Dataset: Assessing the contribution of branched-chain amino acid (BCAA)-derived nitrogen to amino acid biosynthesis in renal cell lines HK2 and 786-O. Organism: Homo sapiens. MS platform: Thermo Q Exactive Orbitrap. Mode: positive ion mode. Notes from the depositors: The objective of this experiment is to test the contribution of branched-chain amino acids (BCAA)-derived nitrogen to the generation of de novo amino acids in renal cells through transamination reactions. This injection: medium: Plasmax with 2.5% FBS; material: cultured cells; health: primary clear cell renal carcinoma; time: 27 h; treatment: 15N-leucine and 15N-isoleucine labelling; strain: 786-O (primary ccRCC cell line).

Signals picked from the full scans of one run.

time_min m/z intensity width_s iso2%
3.13 268.103 5.1e6 13 -
3.13 155.067 4.5e6 10 -
3.13 143.081 4.4e6 13 -
3.13 187.057 4.3e6 17 -
3.13 295.149 3.6e6 13 -
3.22 144.982 8.3e6 42 -
3.22 237.022 6.1e6 19 9
3.22 293.133 4.7e6 14 -
3.22 258.100 4.6e6 17 5
3.24 104.070 4.6e6 23 -
3.28 139.042 4.7e6 11 -
3.28 215.040 3.7e6 18 -
3.32 236.056 6.1e6 18 4
3.32 327.122 5.3e6 21 37
3.40 114.066 6.8e7 14 -
3.40 218.138 1.8e7 16 -
3.40 232.115 3.9e6 9 -
3.42 227.124 5.1e6 10 -
3.45 106.086 9.5e6 9 -
3.45 210.141 7.9e6 11 -
3.45 210.102 6.5e6 19 -
3.47 210.163 8.3e6 9 -
3.47 210.105 3.7e6 13 -
3.49 214.073 2.7e7 27 -
3.49 313.105 9.0e6 19 -
3.49 230.186 6.5e6 57 -
3.49 211.130 5.9e6 22 -
3.51 210.133 1.9e9 19 1
3.51 192.123 3.5e6 18 -
3.53 106.086 1.1e7 10 -
3.55 210.143 1.4e7 18 -
3.55 210.100 7.3e6 14 -
3.55 210.162 6.9e6 6 -
3.55 366.191 4.3e6 10 -
3.57 367.187 1.5e7 14 4
3.57 210.119 5.9e6 15 -
3.57 461.172 3.5e6 33 -
3.62 232.165 1.3e7 24 -
3.62 150.076 5.1e6 18 -
3.62 104.070 4.2e6 16 -
3.62 354.192 3.7e6 14 -
3.68 166.086 3.2e7 14 -
3.68 132.065 4.6e6 20 -
3.70 265.139 1.1e8 18 1
3.70 287.120 5.9e6 18 -
3.72 120.080 1.3e7 14 14
3.74 144.982 7.0e6 56 -
3.83 293.133 8.1e6 21 -
3.83 104.070 5.4e6 40 -
3.87 261.191 6.9e6 27 -
3.87 130.050 3.7e6 18 -
3.89 194.102 1.3e7 15 -
3.96 117.102 5.2e6 4 -
3.96 144.102 3.5e6 11 -
3.98 112.050 9.1e6 17 -
3.98 227.105 4.5e6 18 8
4.04 117.102 1.4e7 10 -
4.06 146.081 2.2e7 20 -
4.09 88.075 7.8e6 9 -
4.11 375.142 6.0e6 15 -
4.11 226.128 3.9e6 33 -
4.17 133.099 2.4e7 23 -
4.17 132.102 2.1e7 38 8
4.17 281.133 4.5e6 17 -
4.19 118.086 5.1e7 8 -
4.19 147.112 2.8e7 14 -
4.21 343.152 2.6e7 15 -
4.21 229.085 1.2e7 22 -
4.21 234.040 1.0e7 34 -
4.23 212.058 2.2e8 20 5
4.23 204.123 8.9e7 20 1
4.23 344.149 3.1e7 15 4
4.23 423.109 2.0e7 14 8
4.25 445.091 6.4e6 22 10
4.25 194.084 4.4e6 36 -
4.30 315.121 1.6e7 20 5
4.30 162.076 6.1e6 19 -
4.34 119.089 9.0e6 9 -
4.34 120.065 6.7e6 14 -
4.36 147.112 4.3e7 17 -
4.36 216.170 8.7e6 70 -
4.38 338.123 3.8e7 11 4
4.40 127.072 1.5e8 16 -
4.40 104.070 3.9e6 37 -
4.45 372.242 9.9e6 65 -
4.49 118.086 2.1e8 19 1
4.49 120.065 1.0e7 9 -
4.49 139.050 7.4e6 6 -
4.55 236.056 3.7e6 13 -
4.57 157.097 1.1e7 20 -
4.59 186.073 1.2e7 19 -
4.66 165.095 5.8e6 26 -
4.66 403.108 3.7e6 26 -
4.68 129.102 1.3e7 8 -
4.70 403.130 5.5e8 31 63
4.72 164.091 9.3e7 26 -
4.72 407.124 5.4e7 31 2
4.72 120.065 1.3e7 16 -
4.72 144.982 7.1e6 27 -
4.74 139.050 2.2e7 30 -
4.74 150.058 5.4e6 20 -
4.74 138.973 4.2e6 15 -
4.74 403.152 4.0e6 23 51
4.80 144.982 7.0e6 8 -
4.82 155.054 7.3e6 18 -
4.89 131.118 8.7e6 16 -
4.91 223.128 4.4e7 20 1
5.04 138.973 7.5e6 31 -
5.06 194.102 1.2e7 19 1
5.06 176.091 7.0e6 20 -
5.06 192.086 5.0e6 34 -
5.08 205.097 2.2e7 20 -
5.10 188.070 1.5e7 21 -
5.12 199.105 1.0e7 19 -
5.12 127.073 4.5e6 8 -
5.20 146.980 3.5e6 10 -
5.24 129.102 3.6e8 14 -
5.24 142.159 1.0e7 6 -
5.35 129.102 4.4e8 16 -
5.35 130.105 2.9e7 25 -
5.35 112.099 1.5e7 18 -
5.35 142.159 1.3e7 13 -
5.35 144.982 7.9e6 49 -
5.35 202.191 7.8e6 19 -
5.37 257.196 1.8e7 19 1
5.39 358.227 4.6e6 68 -
5.43 104.070 1.0e7 29 -
5.46 333.249 7.9e6 53 -
5.46 265.137 5.8e6 20 -
5.54 178.107 2.6e7 34 -
5.54 160.096 1.1e7 22 -
5.56 118.086 1.1e7 15 -
5.60 166.099 3.8e6 15 -
5.67 166.107 6.6e8 9 -
5.67 317.254 6.9e6 23 -
5.67 104.070 5.4e6 23 -
5.69 126.136 2.6e7 8 -
5.71 148.096 1.3e7 23 -
5.71 188.089 6.9e6 14 -
5.71 166.101 4.1e6 18 -
5.73 166.114 4.6e6 19 -
5.73 80.131 3.7e6 4 -
5.75 166.113 3.8e6 14 -
5.83 80.131 6.2e6 9 -
5.83 130.159 3.5e6 22 -
5.85 126.136 5.2e7 18 1
5.85 118.086 2.3e7 23 -
5.85 171.112 1.9e7 32 -
5.88 80.131 6.5e6 9 -
5.98 170.048 1.6e7 36 -
6.02 116.070 2.3e8 6 -
6.13 117.073 2.2e7 13 -
6.13 147.076 9.6e6 19 -
6.21 116.070 5.2e8 11 -
6.25 194.084 6.9e6 59 -
6.27 327.157 4.9e6 24 -
6.27 293.170 3.7e6 22 -
6.30 117.067 6.0e7 27 1
6.30 116.083 3.9e6 17 -
6.30 116.075 3.7e6 29 94
6.34 116.070 5.7e8 9 1
6.36 117.073 3.3e7 19 -
6.36 157.097 3.4e6 32 -
6.40 116.067 4.6e6 7 -
6.42 114.111 6.4e6 6 -
6.46 126.102 6.6e6 10 -
6.46 194.102 6.4e6 55 -
6.46 160.108 5.8e6 16 -
6.48 118.122 2.2e7 16 -
6.50 278.152 5.5e6 15 -
6.57 113.107 2.1e8 19 -
6.57 114.110 1.4e7 16 -
6.57 239.138 4.0e6 24 -
6.84 717.059 7.3e6 29 45
6.86 713.065 1.4e7 29 88
6.86 711.068 1.3e7 27 -
6.86 709.071 6.3e6 29 -
6.94 122.076 4.2e6 19 -
6.98 122.084 4.2e6 26 -
7.02 122.081 6.1e8 29 -
7.02 333.168 1.7e7 11 4
7.04 104.070 3.7e7 30 -
7.04 251.140 1.5e7 14 -
7.08 162.105 5.1e6 15 -
7.11 182.081 9.0e6 20 -
7.11 312.194 8.2e6 29 -
7.11 162.118 4.8e6 26 -
7.11 124.085 3.8e6 21 -
7.21 162.112 9.4e8 27 1
7.23 163.109 3.5e6 25 -
7.27 317.254 3.8e6 54 -
7.35 113.107 5.0e6 8 -
7.61 198.160 1.1e8 78 -
7.61 113.107 4.6e6 19 -
7.61 191.102 4.2e6 19 -
7.67 199.163 1.2e7 76 -
7.94 319.269 1.3e7 34 -
7.94 124.602 6.1e6 30 -
7.96 248.196 3.7e7 28 -
8.05 160.138 6.6e6 34 -
